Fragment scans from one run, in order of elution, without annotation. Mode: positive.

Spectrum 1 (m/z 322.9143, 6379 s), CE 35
(175.0760,5) (263.1185,12) (288.3121,4) (299.2811,4) (304.2117,16) (305.0079,100) (308.1595,8)

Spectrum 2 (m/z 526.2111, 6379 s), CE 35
(245.2614,20) (289.1599,28) (289.8273,14) (424.3579,35) (436.9753,15) (439.1458,28) (451.8235,100) (453.9265,30) (455.5580,13) (466.8896,29) (467.9926,23) (479.8430,18) (480.8196,35) (481.9113,13) (482.7031,34) (483.9396,52) (490.3269,19) (495.8362,12) (504.0345,14) (508.9071,19) (510.7228,26) (516.6515,86)

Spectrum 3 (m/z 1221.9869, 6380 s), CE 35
(555.1193,6) (571.9664,5) (666.1334,6) (765.9076,4) (877.8533,24) (879.0970,7) (890.2594,11) (977.9425,25) (979.0837,9) (990.1768,35) (1090.1226,100) (1090.9602,5) (1191.2368,4) (1221.9958,44)

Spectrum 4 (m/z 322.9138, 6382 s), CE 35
(278.7540,5) (304.9903,100) (314.1135,6)

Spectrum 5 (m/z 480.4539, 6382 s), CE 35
(217.0571,30) (293.2657,28) (348.7295,42) (355.4088,35) (375.7593,40) (390.0011,41) (391.3332,24) (391.9558,25) (420.0863,26) (420.9796,56) (434.0186,35) (435.7057,71) (436.8522,70) (438.8680,34) (439.8920,65) (444.3489,30) (449.7618,30) (452.1920,28) (457.0938,28) (461.8746,100) (462.5489,49) (464.9763,66)

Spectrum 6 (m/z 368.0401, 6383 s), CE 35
(194.0211,100) (308.0051,24) (309.0886,5) (349.8475,8) (358.7882,5)

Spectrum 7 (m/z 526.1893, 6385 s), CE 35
(179.0683,32) (183.1834,55) (272.0627,72) (273.2003,83) (360.9751,30) (414.0861,73) (421.8620,90) (435.9498,39) (443.2290,45) (443.8784,39) (454.8094,62) (456.0101,30) (466.9077,59) (479.5573,58) (488.0911,39) (495.8312,84) (496.7821,37) (502.7771,54) (505.3243,71) (507.9177,43) (510.9661,100) (513.5691,89)

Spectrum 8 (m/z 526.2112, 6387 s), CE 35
(270.9877,22) (375.0814,26) (376.4441,35) (392.8956,26) (398.0979,19) (401.1035,22) (421.9501,27) (434.6823,31) (442.4742,24) (447.0282,39) (453.0723,75) (454.6666,45) (455.4298,41) (462.8606,24) (465.6531,33) (466.9974,28) (468.0289,23) (484.7697,72) (485.4391,100) (502.4612,61) (507.7017,26) (509.2015,37)

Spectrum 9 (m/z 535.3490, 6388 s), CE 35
(267.1069,22) (281.1008,98) (358.2068,14) (400.9773,14) (443.8389,10) (448.8939,8) (453.9078,13) (461.3356,43) (475.1183,18) (475.8555,22) (477.0242,100) (496.8517,14) (502.0679,10) (505.8586,13) (507.7250,26) (512.5570,19) (514.3677,13) (517.4899,9) (518.9933,99) (519.5934,54) (520.2109,9) (526.4708,18)

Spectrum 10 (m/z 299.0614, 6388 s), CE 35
(110.8892,21) (166.9622,16) (178.8240,15) (184.8729,13) (190.9254,23) (221.8365,14) (233.0237,18) (239.2229,66) (239.8779,14) (242.1079,35) (253.0633,34) (254.7148,23) (256.9784,64) (258.9628,35) (268.1792,37) (271.7893,21) (279.0744,100) (281.3057,93) (281.9541,18) (283.0288,87)

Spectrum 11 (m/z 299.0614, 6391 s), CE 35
(102.8565,6) (135.1333,23) (185.0553,18) (189.1414,12) (191.0192,19) (202.8832,12) (224.8380,20) (227.0325,8) (228.9653,17) (238.9998,57) (239.8667,30) (240.7625,11) (242.0130,9) (252.9729,10) (254.9962,16) (265.9799,20) (269.2231,27) (270.9999,38) (280.9402,100) (283.0064,25) (285.1982,14) (297.1077,25)

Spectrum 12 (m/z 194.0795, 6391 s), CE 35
(82.0611,4) (108.8704,30) (130.9423,4) (133.0146,8) (136.9708,100) (138.1178,69) (149.1453,12) (151.9425,4) (155.0887,10) (162.0512,8) (162.9483,6) (165.1102,75) (165.9974,9) (176.0370,11) (179.0469,16)

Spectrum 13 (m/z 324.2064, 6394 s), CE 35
(268.1274,100)

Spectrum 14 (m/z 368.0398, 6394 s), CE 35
(194.1487,100) (308.0937,25) (350.0723,7)

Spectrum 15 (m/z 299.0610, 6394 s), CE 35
(144.9645,9) (211.0094,4) (221.0229,6) (227.0594,19) (236.9698,11) (239.0783,57) (240.2522,11) (254.9805,15) (256.9075,14) (257.9708,25) (270.8429,6) (279.0271,9) (280.9853,100) (283.3008,16)

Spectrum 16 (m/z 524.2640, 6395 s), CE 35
(228.1230,25) (271.2996,45) (284.0918,29) (288.1772,43) (304.3336,18) (376.1936,14) (378.1245,16) (389.9940,12) (419.3843,14) (420.1235,74) (435.4393,70) (436.2522,21) (447.1693,22) (464.9243,100) (465.8392,20) (481.1108,31) (488.4734,26) (489.5432,41) (491.2797,13) (503.3551,24) (506.2188,23) (509.4313,53)

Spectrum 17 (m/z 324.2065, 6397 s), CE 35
(268.2347,100) (305.9809,5)

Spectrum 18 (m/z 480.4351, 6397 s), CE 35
(336.2297,30) (345.1281,23) (350.0316,18) (376.3941,95) (390.0720,81) (391.1744,17) (394.0423,47) (399.6837,16) (405.2099,17) (417.7380,36) (420.8687,88) (422.0396,17) (433.7523,50) (434.9104,27) (437.8343,49) (438.8824,16) (440.0650,25) (450.1376,30) (461.9759,91) (464.8335,100) (465.9038,22) (467.2372,72)

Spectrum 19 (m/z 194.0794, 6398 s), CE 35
(66.9020,9) (109.0263,35) (113.9243,8) (126.1134,5) (131.0839,5) (133.0166,7) (133.8512,4) (136.9389,86) (137.9903,100) (149.0430,22) (150.9586,4) (152.1548,11) (161.8126,6) (163.1802,10) (165.0697,70) (166.1432,16) (175.8846,27) (178.9841,6) (184.9649,9)

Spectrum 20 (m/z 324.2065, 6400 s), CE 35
(268.1984,100)

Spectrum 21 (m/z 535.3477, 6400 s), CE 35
(267.0532,44) (281.0139,54) (285.2187,22) (299.0659,12) (391.9861,17) (402.6786,8) (423.8796,10) (437.0797,10) (475.0433,16) (475.8874,7) (476.8503,35) (478.0086,9) (490.5831,6) (492.3884,7) (494.4300,13) (498.4669,17) (507.5065,16) (514.7595,10) (517.1785,10) (518.4114,25) (519.2063,100) (526.1319,11)

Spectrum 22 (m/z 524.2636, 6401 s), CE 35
(228.1898,16) (228.9960,58) (242.9958,14) (254.2477,20) (271.0677,60) (288.3423,72) (376.2089,26) (405.8382,17) (406.8488,24) (418.0366,27) (418.7261,14) (419.8916,82) (436.8645,28) (453.2620,55) (464.0384,19) (464.9750,100) (466.0062,34) (478.1857,58) (482.7461,24) (486.6544,12) (489.2147,14) (515.6298,14)

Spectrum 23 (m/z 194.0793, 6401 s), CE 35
(106.9162,6) (109.0289,68) (120.0226,7) (123.0453,6) (133.1039,5) (136.9240,100) (138.0490,96) (149.0546,47) (149.8547,6) (151.0191,9) (151.9505,6) (155.0253,7) (162.1669,5) (162.9234,20) (163.9366,6) (164.9921,75) (165.8604,23) (173.9352,11) (175.9823,43) (179.1939,10) (187.1017,4)

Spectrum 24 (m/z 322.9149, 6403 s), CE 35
(263.2457,4) (263.8981,5) (265.1168,5) (278.8698,6) (304.8515,100) (306.3415,9) (308.9013,5) (314.0046,7)

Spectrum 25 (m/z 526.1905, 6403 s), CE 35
(181.1393,45) (372.0854,30) (376.1616,72) (377.3829,53) (378.8295,70) (401.0596,36) (419.1086,31) (437.4588,34) (439.0137,33) (446.1871,87) (455.1795,33) (466.1755,31) (482.4787,53) (492.1721,47) (494.7823,42) (497.1612,85) (498.7827,33) (502.5903,96) (507.1352,55) (507.9575,100) (512.4379,50) (516.6305,77)

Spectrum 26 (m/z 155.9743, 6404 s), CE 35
(111.9404,100) (127.8466,11)

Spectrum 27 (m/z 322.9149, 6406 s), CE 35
(157.1680,6) (263.2065,4) (263.9489,12) (276.9060,4) (287.1971,5) (304.3367,28) (305.0268,100)

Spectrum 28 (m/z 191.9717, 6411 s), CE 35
(173.9429,100)

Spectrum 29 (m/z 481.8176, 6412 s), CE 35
(377.8380,43) (392.1514,38) (422.9305,100) (453.3667,41)

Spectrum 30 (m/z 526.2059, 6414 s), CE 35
(271.1418,58) (347.2639,25) (379.2432,23) (407.4796,53) (429.7117,51) (452.1603,62) (456.2264,40) (462.9406,38) (464.7619,29) (466.9091,47) (469.6503,14) (471.1588,90) (479.9465,98) (480.8605,68) (492.7245,100) (498.7736,57) (502.8002,25) (503.8689,68) (507.3960,65) (508.3615,27) (509.8226,80) (516.4915,90)

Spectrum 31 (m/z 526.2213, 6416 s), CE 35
(231.0629,35) (304.8162,16) (331.9742,15) (376.1014,13) (406.2350,11) (455.0718,13) (459.1898,48) (460.0598,17) (465.0499,54) (479.8495,22) (481.8164,100) (482.7194,16) (492.6638,24) (496.0629,17) (497.1243,28) (497.8934,23) (505.1476,22) (505.9423,60) (508.2050,42) (510.7854,56) (512.0781,59) (516.7147,15)

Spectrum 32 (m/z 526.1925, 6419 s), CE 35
(195.1865,28) (230.1598,27) (289.1989,25) (331.7504,24) (357.7518,46) (362.0474,40) (420.3329,16) (450.7393,19) (458.7529,28) (465.8973,19) (467.0787,85) (467.9092,41) (468.8358,13) (479.9291,33) (480.8428,17) (481.9490,67) (488.5308,52) (490.4370,75) (505.3760,29) (507.3541,58) (508.2275,19) (517.5240,100)

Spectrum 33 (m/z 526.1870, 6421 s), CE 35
(266.1055,16) (403.0972,12) (437.9136,20) (445.4466,19) (455.4684,45) (468.0509,16) (480.8144,23) (481.8058,100) (491.3696,31) (503.8563,11) (507.8116,88) (512.8751,56) (515.1631,22)

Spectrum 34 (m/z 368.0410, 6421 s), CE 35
(194.0047,100) (266.1120,5) (307.9489,41) (349.6905,9)

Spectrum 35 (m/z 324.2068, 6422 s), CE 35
(211.9731,5) (268.0879,100) (305.9891,5)

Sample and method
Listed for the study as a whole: Petroselinum crispum, blank sample
Acquired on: LTQ-FT (Thermo Fisher Scientific)
Run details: cultivar: Paramount; organism: Petroselinum crispum; treatment: greenhouse grown, 34S labeled
Dataset: LC-MS analysis of parsley
Repository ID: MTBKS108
